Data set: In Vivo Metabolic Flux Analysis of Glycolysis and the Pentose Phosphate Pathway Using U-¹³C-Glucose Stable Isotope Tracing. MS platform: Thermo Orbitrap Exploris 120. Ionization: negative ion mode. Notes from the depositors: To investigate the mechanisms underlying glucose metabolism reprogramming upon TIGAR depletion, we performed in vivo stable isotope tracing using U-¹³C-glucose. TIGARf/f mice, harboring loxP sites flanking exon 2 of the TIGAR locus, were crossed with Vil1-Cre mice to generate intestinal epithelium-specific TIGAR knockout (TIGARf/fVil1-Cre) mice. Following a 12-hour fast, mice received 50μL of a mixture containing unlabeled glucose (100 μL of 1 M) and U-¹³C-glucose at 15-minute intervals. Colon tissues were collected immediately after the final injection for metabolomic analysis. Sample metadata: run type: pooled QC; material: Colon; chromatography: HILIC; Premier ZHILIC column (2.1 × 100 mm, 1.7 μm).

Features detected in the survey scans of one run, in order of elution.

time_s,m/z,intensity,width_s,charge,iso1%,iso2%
120,383.0141,7.2e4,7,-,-,-
120,204.0526,6.8e4,5,-,-,-
120,325.0317,5.6e4,6,-,-,-
120,240.0147,8.4e4,3,-,-,-
120,244.9980,8.4e4,6,-,-,-
121,220.0285,1.9e5,3,-,-,-
121,154.9474,1.1e5,4,-,-,-
121,161.0217,8.9e4,2,-,-,-
121,160.0376,7.9e4,2,-,-,-
121,282.0153,5.9e4,3,-,-,-
121,207.0774,4.4e4,4,-,-,-
121,174.9925,9.3e4,50,-,-,-
122,193.0717,4.3e4,3,-,-,-
123,317.9767,4.8e4,8,-,-,-
123,266.0894,7.7e4,3,-,-,-
124,172.9579,1.1e5,15,-,-,-
124,392.9647,4.9e4,9,-,-,-
124,369.9257,4.7e4,14,-,-,-
124,233.8673,4.6e4,8,-,-,-
124,290.8947,4.5e4,7,-,-,-
124,210.9313,4.1e4,7,-,-,-
124,154.9474,1.7e5,5,-,-,-
124,229.9299,1.5e5,8,-,-,-
124,238.9688,1.2e5,91,1,7,-
124,377.9852,8.3e4,16,1,41,21
124,370.9227,8.0e4,14,-,-,-
124,289.8967,7.5e4,8,-,-,-
124,359.0146,7.3e4,8,-,-,-
124,175.9525,5.5e4,8,-,-,-
124,150.0231,5.1e4,3,-,-,-
124,287.1864,4.9e4,4,-,-,-
124,313.9331,4.5e4,7,-,-,-
124,180.0338,4.2e4,3,-,-,-
124,177.9681,3.9e4,16,-,-,-
125,211.9193,1.9e5,14,-,-,-
125,271.9404,1.8e5,8,-,-,-
125,211.9292,1.3e5,7,-,-,-
125,393.9627,1.2e5,8,1,17,-
125,288.8988,8.6e4,6,-,-,-
125,376.9871,4.8e4,15,-,-,-
125,213.9264,4.1e4,8,-,-,-
127,233.9944,7.4e4,3,-,-,-
127,192.0336,7.3e4,4,-,-,-
127,244.0827,4.5e4,3,-,-,-
128,150.0422,1.7e5,3,1,13,-
128,226.0124,1.0e5,8,1,8,-
128,342.0302,7.7e4,7,-,-,-
128,325.0889,7.4e4,3,-,-,-
128,311.1686,7.1e4,14,-,-,-
128,266.9808,6.0e4,3,-,-,-
128,298.0700,5.4e4,3,-,-,-
128,237.0802,4.4e4,13,-,-,-
128,353.2001,4.4e4,12,-,-,-
128,246.0748,3.2e5,5,1,13,-
128,306.0836,2.7e5,6,1,26,14
128,351.1326,1.8e5,3,1,19,-
128,282.0073,1.6e5,5,1,14,16
128,190.0509,9.9e4,3,1,9,-
128,297.9387,7.2e4,4,-,-,-
128,234.0069,6.5e4,5,-,-,-
128,262.0487,6.1e4,6,1,15,-
128,236.0224,5.5e4,5,-,-,-
128,227.9998,4.0e4,9,-,-,-
128,201.1245,4.0e4,5,-,-,-
128,222.0303,3.9e4,5,-,-,-
129,292.9426,3.8e5,4,1,10,60
129,281.0098,2.7e5,5,-,-,-
129,340.0335,2.6e5,5,-,-,-
129,322.0609,2.4e5,5,1,15,-
129,316.9873,1.1e5,5,1,10,29
129,367.1065,1.0e5,3,1,24,-
129,319.9617,9.3e4,4,-,-,-
129,299.9356,7.7e4,4,1,20,61
129,249.0493,4.8e4,3,-,-,-
129,324.0387,4.6e4,3,-,-,-
129,154.9474,1.6e5,8,-,-,-
129,299.0209,1.4e5,5,1,10,-
129,256.9659,8.8e4,5,-,-,-
129,325.0364,7.5e4,4,-,-,-
129,309.1739,7.3e4,14,-,-,-
129,290.1009,4.4e4,3,-,-,-
129,324.0161,4.1e4,5,-,-,-
130,219.9787,1.2e5,5,-,-,-
130,166.0180,7.8e4,3,-,-,-
130,218.9808,6.0e4,5,-,-,-
130,185.0306,4.7e4,4,-,-,-
130,237.9165,3.9e4,10,-,-,-
131,159.9392,2.2e5,16,-,-,-
131,161.9356,7.6e4,13,-,-,-
131,266.1514,7.4e4,14,-,-,-
131,288.9829,7.1e4,7,-,-,-
131,316.8901,6.2e4,7,-,-,-
131,176.8953,5.7e4,15,-,-,-
131,192.9114,4.9e4,14,-,-,-
131,196.9034,4.7e4,15,-,-,-
131,320.9555,1.9e5,2,1,21,-
131,238.9127,1.6e5,12,-,-,-
131,195.9058,1.5e5,14,1,17,-
131,248.9716,7.8e4,3,-,-,-
131,165.8373,5.2e4,3,-,-,-
131,272.8832,4.6e4,4,-,-,-
131,209.9135,4.6e4,3,-,-,-
132,170.8333,1.5e5,3,-,-,-
132,262.9864,1.3e5,12,1,12,-
132,168.8362,1.0e5,3,-,-,-
132,172.8303,8.3e4,3,-,-,-
132,304.9790,7.1e4,14,1,21,-
132,276.9657,6.7e4,2,-,-,-
132,163.8403,6.1e4,3,-,-,-
132,232.9602,5.7e4,3,-,-,-
132,199.0099,4.4e4,3,-,-,-
132,233.9580,1.1e5,3,-,-,-
132,191.0019,4.1e4,2,-,-,-
133,208.0649,4.2e5,3,1,8,4
133,224.0231,1.5e5,3,-,-,-
133,196.9943,7.0e4,22,-,-,-
133,300.0394,6.6e4,5,-,-,-
133,221.0304,5.6e4,4,-,-,-
133,189.0669,1.5e5,2,-,-,-
133,175.0248,6.2e4,4,-,-,-
134,267.0347,1.2e5,2,-,-,-
134,237.0979,8.3e4,3,1,10,-
134,328.1403,7.8e4,3,1,19,-
134,275.0942,7.7e4,3,-,-,-
134,263.0943,5.4e4,2,-,-,-
134,208.1190,3.8e5,10,1,10,-
134,377.1079,1.2e5,3,-,-,-
134,339.0731,1.1e5,3,1,13,-
134,189.0577,1.1e5,3,-,-,-
134,236.9917,7.7e4,4,1,21,-
134,327.1926,7.0e4,3,1,16,-
134,190.1085,4.2e4,11,-,-,-
135,207.0775,6.6e4,4,1,14,-
135,164.0927,4.1e4,3,-,-,-
135,204.1241,4.0e5,4,1,10,-
135,265.0366,3.5e5,7,-,-,-
135,222.1347,2.7e5,3,1,10,-
135,398.2658,2.7e5,4,1,14,-
135,337.2344,2.6e5,3,1,20,-
135,317.1484,5.9e4,5,1,19,-
136,248.0232,2.3e5,6,-,-,-
136,323.2187,1.9e5,3,1,16,-
136,228.0643,1.0e5,5,-,-,-
136,183.0411,9.9e4,4,-,-,-
136,290.0318,7.4e4,6,-,-,-
136,256.1167,4.9e4,3,-,-,-
136,317.1016,3.7e5,4,-,-,-
136,306.0493,3.6e5,6,-,-,-
136,190.0509,2.4e5,6,1,12,-
136,359.1500,2.1e5,3,1,21,-
136,339.2133,1.7e5,3,1,16,-
136,202.0383,1.4e5,5,1,11,44
136,308.0443,8.4e4,6,-,-,-
136,242.1023,8.4e4,3,-,-,-
137,343.1724,3.1e5,3,1,25,13
137,304.1038,3.0e5,3,1,14,-
137,319.0969,1.3e5,4,1,18,12
137,361.1054,8.2e4,3,-,-,-
137,336.1088,8.0e4,3,-,-,-
137,269.1637,6.0e4,4,-,-,-
137,218.0459,5.2e4,4,-,-,-
137,174.0561,1.4e5,4,-,-,-
137,245.0778,9.5e4,3,1,10,-
137,178.0721,8.2e4,4,-,-,-
137,296.1825,6.6e4,4,-,-,-
137,353.0783,4.6e4,5,-,-,-
137,318.0999,4.4e4,3,-,-,-
137,215.0652,3.9e4,5,-,-,-
138,187.1088,2.5e5,3,1,7,-
138,206.1034,2.2e5,3,1,9,-
138,396.2179,1.7e5,25,-,-,-
138,225.0076,6.7e4,3,-,-,-
138,227.1400,5.9e4,4,-,-,-
138,186.0772,4.7e4,3,-,-,-
138,337.1966,4.2e4,2,-,-,-
138,219.0812,4.1e4,3,-,-,-
138,161.0455,4.1e4,11,-,-,-
138,351.1103,4.1e4,4,-,-,-
138,354.0761,3.6e5,3,1,15,33
138,293.1767,3.6e5,6,1,20,-
138,297.1933,1.9e5,3,-,-,-
138,236.1054,1.3e5,5,-,-,-
138,160.0074,1.3e5,8,-,-,-
138,279.9998,1.0e5,3,-,-,-
138,222.9816,9.0e4,5,-,-,-
138,221.1548,8.1e4,6,-,-,-
138,261.0788,5.4e4,4,-,-,-
138,198.1248,4.6e4,4,-,-,-
138,195.0334,4.5e4,7,-,-,-
139,193.0289,1.5e5,2,-,-,-
139,283.0028,8.8e4,6,-,-,-
139,199.0380,6.7e4,3,-,-,-
139,380.1732,6.3e4,4,-,-,-
139,164.0578,4.0e4,5,-,-,-
139,376.0481,1.3e5,2,-,-,-
139,378.0436,6.3e4,2,-,-,-
140,267.0349,3.2e5,4,1,9,-
140,224.0234,3.0e5,5,1,9,-
140,363.0504,1.8e5,3,1,15,-
140,187.0612,1.6e5,3,-,-,-
140,226.0125,1.5e5,7,1,10,-
140,261.0551,1.2e5,4,-,-,-
140,266.0389,1.0e5,4,-,-,-
140,249.1496,7.7e4,7,1,22,-
140,309.1739,7.5e4,7,1,22,103
140,227.0675,6.7e4,4,-,-,-
140,161.0092,6.3e4,3,-,-,-
140,381.0609,6.2e4,3,-,-,-
140,244.0286,5.7e4,3,-,-,-
140,237.0803,5.7e4,7,-,-,-
140,338.1254,5.4e4,3,1,22,-
140,341.1355,5.0e4,3,-,-,-
140,353.2002,4.4e4,7,-,-,-
140,171.0470,4.3e4,4,-,-,-
140,363.0726,3.9e4,3,-,-,-
140,262.9865,2.4e5,4,1,12,-
140,245.9837,1.9e5,4,1,11,-
140,290.9450,1.5e5,6,1,14,-
140,244.9536,1.5e5,3,-,-,-
140,304.9746,1.4e5,3,-,-,-
140,245.9513,1.2e5,3,-,-,-
140,339.1999,1.1e5,7,1,22,-
140,377.9853,9.6e4,9,1,41,21
140,175.9526,8.7e4,3,-,-,-
140,325.1844,8.6e4,7,1,23,-
140,159.0298,7.9e4,3,-,-,-
140,240.9690,7.5e4,70,-,-,-
140,260.9553,6.9e4,4,-,-,-
140,246.9487,6.1e4,3,-,-,-
140,306.9702,5.5e4,3,-,-,-
140,353.1040,5.2e4,2,-,-,-
140,226.9655,4.9e4,3,-,-,-
140,274.0116,4.8e4,2,-,-,-
140,292.8909,4.2e4,3,-,-,-
140,177.9580,4.1e4,29,-,-,-
141,251.1037,2.3e5,4,1,13,-
141,288.9828,1.6e5,3,-,-,-
141,163.0402,1.2e5,3,-,-,-
141,318.1130,1.1e5,3,1,14,-
141,258.9583,9.7e4,5,-,-,-
141,280.9304,6.0e4,3,-,-,-
141,370.9228,5.5e4,8,-,-,-
141,282.9263,5.3e4,2,-,-,-
141,205.0174,5.1e4,3,-,-,-
141,288.9593,5.1e4,3,-,-,-
141,291.8932,4.8e4,3,-,-,-
141,213.9264,4.4e4,8,-,-,-
141,345.0122,4.0e4,3,-,-,-
141,208.9858,1.5e5,6,-,-,-
141,211.9194,1.0e5,8,-,-,-
141,175.9624,8.9e4,71,-,-,-
141,349.1044,4.8e4,3,-,-,-
141,283.0287,4.3e4,8,-,-,-
141,337.2055,4.2e4,6,-,-,-
141,188.0829,3.9e4,4,-,-,-
142,359.0751,3.1e5,3,1,17,35
142,189.0669,2.3e5,5,1,12,-
142,245.0667,1.9e5,3,-,-,-
142,195.9058,1.5e5,5,1,15,-
142,385.0807,1.4e5,3,-,-,-
142,323.0984,1.3e5,3,1,14,-
142,393.9627,8.9e4,8,1,18,-
142,166.9838,8.2e4,5,-,-,-
142,170.9969,5.9e4,6,-,-,-
142,228.0094,5.1e4,7,-,-,-
142,174.0802,4.5e4,5,-,-,-
142,215.0235,4.3e4,6,-,-,-
142,387.0779,4.3e4,3,-,-,-
142,154.9474,3.1e5,5,-,-,-
142,386.0945,2.3e5,3,1,16,-
142,175.0877,1.8e5,5,1,11,-
142,196.9943,1.5e5,5,-,-,-
142,271.9405,7.8e4,9,-,-,-
142,176.8953,5.4e4,5,-,-,-
142,192.9114,5.3e4,5,-,-,-
142,178.9838,5.1e4,6,-,-,-
142,210.9829,5.0e4,6,-,-,-
142,196.9034,5.0e4,4,-,-,-
142,272.8832,4.6e4,3,-,-,-
142,316.1514,4.6e4,4,-,-,-
142,236.9532,3.9e4,4,-,-,-
143,278.0550,3.2e5,3,1,9,31
143,359.0160,1.7e5,4,1,17,-
143,172.9579,1.7e5,7,-,-,-
143,211.9291,1.2e5,8,-,-,-
143,221.0307,3.9e4,4,-,-,-
143,152.0466,1.8e5,3,-,-,-
143,237.0552,1.0e5,3,-,-,-
143,382.0447,8.1e4,2,-,-,-
143,356.9285,6.9e4,3,-,-,-
143,375.0973,6.8e4,3,-,-,-
143,223.9090,6.0e4,4,-,-,-
143,306.0291,5.6e4,3,-,-,-
143,156.9445,5.3e4,19,-,-,-
143,214.0030,5.1e4,4,-,-,-
143,216.9900,4.4e4,5,-,-,-
143,349.0410,4.2e4,4,-,-,-
143,372.1146,3.1e5,3,1,18,-
143,357.9264,2.5e5,5,-,-,-
143,226.9037,2.1e5,6,-,-,-
143,381.9708,1.4e5,4,-,-,-
143,287.0142,1.1e5,4,-,-,-
143,359.9229,1.1e5,5,1,13,-
143,161.0218,1.0e5,2,-,-,-
143,321.9498,1.0e5,4,-,-,-
143,160.0377,9.7e4,2,-,-,-
143,247.9532,9.0e4,5,-,-,-
143,308.9722,6.8e4,5,-,-,-
143,254.0153,6.0e4,14,-,-,-
143,358.9251,6.0e4,3,-,-,-
143,256.9972,5.3e4,3,-,-,-
143,383.9474,4.1e4,3,-,-,-
144,205.0717,3.9e5,6,-,-,-
144,248.9511,3.1e5,5,1,4,6
144,260.8833,2.6e5,6,-,-,-
144,262.8803,1.8e5,6,-,-,-
144,309.1192,1.0e5,4,1,18,-
144,150.9168,8.5e4,5,-,-,-
144,274.0242,1.3e5,5,1,21,20
144,214.0156,1.2e5,5,-,-,-
144,290.0017,1.1e5,5,-,-,-
144,172.0979,4.9e4,8,-,-,-
144,169.0407,4.9e4,9,-,-,-
144,288.8988,4.4e4,6,-,-,-
144,264.8773,4.2e4,5,-,-,-
145,250.9954,7.9e4,3,-,-,-
145,174.8288,5.1e4,7,-,-,-
145,282.9566,4.9e4,3,-,-,-
145,355.0248,4.0e4,2,-,-,-
145,170.8332,2.4e5,7,1,6,-
145,167.0173,1.5e5,4,-,-,-
145,206.0750,4.4e4,6,-,-,-
146,321.0189,4.3e4,7,-,-,-
147,380.0445,2.1e5,5,1,14,-
147,320.0231,1.2e5,5,-,-,-
147,319.0235,1.0e5,6,-,-,-
147,161.9356,6.2e4,17,-,-,-
147,223.0758,3.6e5,3,1,7,5
147,356.0011,2.6e5,4,1,13,36
147,159.0928,1.6e5,4,1,12,-
147,306.0492,1.2e5,7,-,-,-
147,345.9759,1.1e5,3,-,-,-
147,285.0858,9.0e4,6,-,-,-
147,241.0385,6.7e4,6,-,-,-
147,232.0285,6.6e4,3,-,-,-
147,347.9713,5.0e4,4,-,-,-
147,225.0646,4.9e4,6,-,-,-
148,381.0255,1.9e5,3,1,9,34
148,346.0458,1.8e5,4,1,17,16
148,273.9752,1.6e5,4,-,-,-
148,238.9127,1.5e5,13,-,-,-
148,392.1196,1.4e5,4,1,28,-
148,353.0365,1.3e5,2,-,-,-
148,331.9535,8.5e4,5,1,14,76
148,265.9511,7.8e4,5,-,-,-
148,199.0387,6.7e4,3,-,-,-
148,152.0024,6.5e4,3,-,-,-
148,202.0382,6.4e4,6,-,-,-
148,263.9544,6.2e4,5,-,-,-
148,230.9695,5.4e4,4,-,-,-
148,166.0544,5.1e4,5,-,-,-
148,361.0720,4.8e4,5,-,-,-
148,274.9725,4.2e4,4,-,-,-
148,272.0990,3.4e5,6,1,19,14
148,246.0281,2.6e5,6,-,-,-
148,345.0483,2.1e5,3,-,-,-
148,383.1082,1.2e5,3,1,16,-
148,249.9309,1.2e5,3,-,-,-
148,272.9775,1.2e5,4,-,-,-
148,343.1724,1.2e5,3,1,27,-
148,337.0626,1.1e5,2,-,-,-
148,204.0335,1.1e5,4,-,-,-
148,266.1513,9.0e4,8,-,-,-
148,310.1131,8.1e4,3,-,-,-
148,359.1499,6.4e4,3,-,-,-
148,371.0121,5.1e4,3,-,-,-
148,213.9541,5.0e4,4,-,-,-
148,399.0822,4.2e4,3,-,-,-
148,237.9164,4.0e4,12,-,-,-
148,356.1591,4.0e4,4,-,-,-
148,251.9276,3.9e4,3,-,-,-
148,299.1380,3.9e4,4,-,-,-
149,288.0765,2.4e5,6,1,10,-
149,248.0232,1.1e5,6,-,-,-
149,150.0230,1.0e5,4,-,-,-
149,377.1226,9.5e4,5,-,-,-
149,283.1639,8.8e4,4,1,16,-
149,317.1015,8.4e4,5,-,-,-
149,316.8901,7.3e4,8,1,20,-
149,353.0782,5.6e4,4,-,-,-
149,285.9773,5.4e4,5,-,-,-
149,171.0775,4.1e4,4,-,-,-
149,247.0258,2.6e5,6,1,4,-
149,222.9815,1.6e5,6,-,-,-
149,265.0366,1.2e5,7,1,10,-
149,179.0170,5.4e4,3,-,-,-
149,262.9524,4.9e4,6,-,-,-
149,155.0098,4.3e4,3,-,-,-
149,267.9488,4.2e4,5,-,-,-
150,325.1074,3.9e5,3,1,14,4
